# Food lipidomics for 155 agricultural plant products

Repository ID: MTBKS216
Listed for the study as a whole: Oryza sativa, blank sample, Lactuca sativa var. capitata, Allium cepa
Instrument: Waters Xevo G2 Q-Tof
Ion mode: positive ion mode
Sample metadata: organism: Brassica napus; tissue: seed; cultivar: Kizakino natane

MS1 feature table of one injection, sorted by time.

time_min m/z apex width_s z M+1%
5.86 937.7377 4.0e2 4 - -
5.86 918.7126 3.8e2 9 - -
5.87 854.6807 7.6e2 8 - -
5.87 934.7870 7.1e2 7 - -
5.87 910.7316 6.4e2 6 - -
5.87 449.3468 6.0e2 10 - -
5.87 958.7854 5.5e2 8 - -
5.87 199.1707 4.5e2 5 - -
5.87 591.5454 4.4e2 4 - -
5.87 111.0918 4.0e2 5 - -
5.87 670.5530 3.4e2 4 - -
5.87 721.5934 3.3e2 10 - -
5.88 925.7131 9.5e2 4 - -
5.88 886.7080 6.1e2 3 - -
5.88 879.6872 5.5e2 3 - -
5.88 888.7292 4.9e2 2 - -
5.88 953.7341 4.8e2 7 - -
5.88 166.9603 4.4e2 4 - -
5.88 905.7656 9.9e2 6 - -
5.88 704.6056 9.3e2 4 - -
5.88 912.7368 8.8e2 3 - -
5.88 949.6986 7.6e2 6 - -
5.88 877.7329 7.3e2 14 - -
5.88 393.2895 5.7e2 7 - -
5.88 157.1341 5.5e2 4 - -
5.88 878.6849 4.9e2 6 - -
5.88 752.6349 4.7e2 9 - -
5.89 876.7071 1.1e3 5 - -
5.89 855.6737 7.5e2 5 - -
5.89 920.7593 7.5e2 5 - -
5.89 103.1128 7.4e2 46 - -
5.89 309.2255 5.4e2 4 - -
5.89 1058.8691 3.8e2 3 - -
5.90 922.7500 1.1e3 4 - -
5.90 193.1438 9.8e2 9 - -
5.90 950.6794 8.3e2 7 - -
5.90 705.6218 5.2e2 4 - -
5.90 156.1138 4.7e2 13 - -
5.90 786.5816 4.7e2 4 - -
5.90 400.3512 3.6e2 6 - -
